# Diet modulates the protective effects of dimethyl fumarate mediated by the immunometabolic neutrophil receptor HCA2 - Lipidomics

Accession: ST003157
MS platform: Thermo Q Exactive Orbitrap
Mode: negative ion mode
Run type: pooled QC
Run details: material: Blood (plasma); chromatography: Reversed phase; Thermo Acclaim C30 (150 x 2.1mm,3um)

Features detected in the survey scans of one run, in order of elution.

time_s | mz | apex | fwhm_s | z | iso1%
978 | 828.6985 | 1.7e5 | 9 | 1 | 56
978 | 942.6917 | 6.5e4 | 9 | 1 | 55
978 | 864.6763 | 5.4e4 | 9 | 1 | 71
978 | 824.5841 | 3.4e4 | 11 | 1 | 47
978 | 932.8271 | 3.1e4 | 47 | - | -
978 | 632.6018 | 2.8e4 | 9 | 1 | 44
980 | 756.5960 | 1.3e5 | 10 | 1 | 53
986 | 652.6300 | 5.0e4 | 11 | - | -
986 | 922.6970 | 4.8e4 | 20 | 1 | 59
986 | 698.6362 | 4.1e4 | 11 | 1 | 44
986 | 784.6276 | 4.1e4 | 15 | 1 | 33
986 | 723.5991 | 3.5e4 | 10 | 1 | 49
988 | 874.6010 | 2.9e4 | 10 | 1 | 54
990 | 806.6110 | 1.3e5 | 14 | 1 | 53
991 | 732.5962 | 4.1e4 | 14 | 1 | 37
992 | 791.5398 | 9.0e4 | 9 | 1 | 50
992 | 834.6436 | 8.3e4 | 12 | 1 | 48
992 | 781.5110 | 7.3e4 | 9 | - | -
992 | 736.6487 | 5.6e4 | 9 | 1 | 64
992 | 726.5424 | 3.2e4 | 6 | - | -
992 | 512.8016 | 3.0e4 | 24 | - | -
992 | 774.5614 | 3.0e4 | 9 | 1 | 49
992 | 498.7864 | 2.8e4 | 15 | - | -
994 | 684.5915 | 3.3e5 | 9 | 1 | 45
994 | 774.5297 | 1.0e5 | 9 | 1 | 49
994 | 826.5982 | 9.9e4 | 12 | 1 | 45
994 | 808.5225 | 8.9e4 | 9 | 1 | 48
994 | 894.5860 | 5.4e4 | 9 | 1 | 62
994 | 962.5737 | 4.7e4 | 11 | 1 | 48
994 | 940.8003 | 4.6e4 | 9 | 1 | 60
994 | 706.6383 | 4.0e4 | 9 | 1 | 54
994 | 1030.5611 | 3.6e4 | 8 | 1 | 59
994 | 728.5407 | 3.4e4 | 9 | - | -
994 | 729.5453 | 3.2e4 | 10 | 1 | 39
995 | 826.6809 | 1.1e5 | 9 | 1 | 50
995 | 872.6862 | 8.6e4 | 12 | 1 | 48
995 | 885.7112 | 4.7e4 | 17 | 1 | 65
995 | 940.6739 | 2.9e4 | 9 | - | -
997 | 900.6715 | 3.0e4 | 16 | - | -
999 | 726.5642 | 3.4e4 | 9 | 1 | 52
1002 | 688.6040 | 2.0e5 | 9 | 1 | 42
1002 | 715.6233 | 1.3e5 | 11 | 1 | 47
1002 | 896.6784 | 8.9e4 | 18 | 1 | 49
1003 | 782.6096 | 4.6e4 | 10 | 1 | 58
1003 | 780.5872 | 3.1e4 | 9 | - | -
1003 | 882.7060 | 2.8e4 | 8 | - | -
1005 | 808.6248 | 1.8e5 | 12 | 1 | 52
1005 | 676.3972 | 4.8e4 | 22 | 1 | 40
1005 | 748.5123 | 4.7e4 | 12 | 1 | 41
1005 | 765.5230 | 4.7e4 | 11 | - | -
1005 | 686.4263 | 4.6e4 | 19 | - | -
1005 | 710.6336 | 4.5e4 | 9 | 1 | 57
1005 | 876.6128 | 4.3e4 | 11 | 1 | 73
1005 | 898.6915 | 4.0e4 | 23 | 1 | 58
1005 | 782.5058 | 3.9e4 | 11 | - | -
1005 | 784.5025 | 3.8e4 | 9 | - | -
1005 | 680.6212 | 3.5e4 | 12 | - | -
1005 | 734.5936 | 3.0e4 | 10 | - | -
1005 | 914.7826 | 3.0e4 | 7 | - | -
1005 | 755.4949 | 2.8e4 | 7 | - | -
1008 | 917.6514 | 9.7e4 | 14 | 1 | 56
1008 | 1141.5993 | 7.2e4 | 12 | 1 | 45
1008 | 1005.6228 | 7.1e4 | 12 | 1 | 49
1008 | 745.6132 | 6.1e4 | 7 | 1 | 52
1008 | 1073.6102 | 5.8e4 | 12 | 1 | 51
1008 | 1946.3300 | 4.1e4 | 9 | 1 | 104
1008 | 1413.5475 | 3.7e4 | 10 | - | -
1008 | 1811.5128 | 3.5e4 | 16 | - | -
1008 | 1465.5615 | 3.4e4 | 16 | - | -
1008 | 1757.5394 | 3.1e4 | 14 | - | -
1008 | 1125.6243 | 2.9e4 | 13 | - | -
1009 | 1403.5915 | 2.8e5 | 16 | 1 | 59
1009 | 1471.5792 | 2.7e5 | 14 | 1 | 51
1009 | 1539.5660 | 1.9e5 | 16 | 1 | 58
1009 | 1607.5532 | 1.2e5 | 16 | 1 | 67
1009 | 1213.6466 | 1.2e5 | 14 | 1 | 68
1009 | 1281.6317 | 1.2e5 | 14 | 1 | 57
1009 | 1417.6080 | 1.1e5 | 16 | 1 | 59
1009 | 1349.6194 | 1.1e5 | 16 | 1 | 55
1009 | 1053.6272 | 1.1e5 | 14 | 1 | 50
1009 | 1121.6135 | 1.1e5 | 14 | 1 | 46
1009 | 873.7117 | 1.0e5 | 9 | 1 | 60
1009 | 1009.6839 | 1.0e5 | 13 | 1 | 55
1009 | 1145.6592 | 9.5e4 | 14 | 1 | 80
1009 | 1189.6017 | 8.8e4 | 16 | 1 | 65
1009 | 1148.6300 | 8.7e4 | 14 | 1 | 60
1009 | 941.6992 | 8.6e4 | 14 | 1 | 56
1009 | 1284.6030 | 8.3e4 | 14 | 1 | 51
1009 | 1393.5639 | 7.6e4 | 16 | 1 | 66
1009 | 1553.5848 | 7.5e4 | 16 | - | -
1009 | 1675.5423 | 7.3e4 | 16 | 1 | 63
1009 | 1012.6580 | 6.9e4 | 16 | - | -
1009 | 1352.5924 | 6.9e4 | 16 | 1 | 68
1009 | 1488.5653 | 6.9e4 | 13 | - | -
1009 | 1461.5490 | 6.6e4 | 16 | 1 | 86
1009 | 944.6704 | 6.1e4 | 14 | 1 | 45
1009 | 2014.3191 | 5.6e4 | 8 | 1 | 80
1009 | 1878.3420 | 5.5e4 | 9 | 1 | 72
1009 | 1621.5683 | 5.3e4 | 19 | 1 | 81
1009 | 1277.5673 | 5.3e4 | 13 | 1 | 47
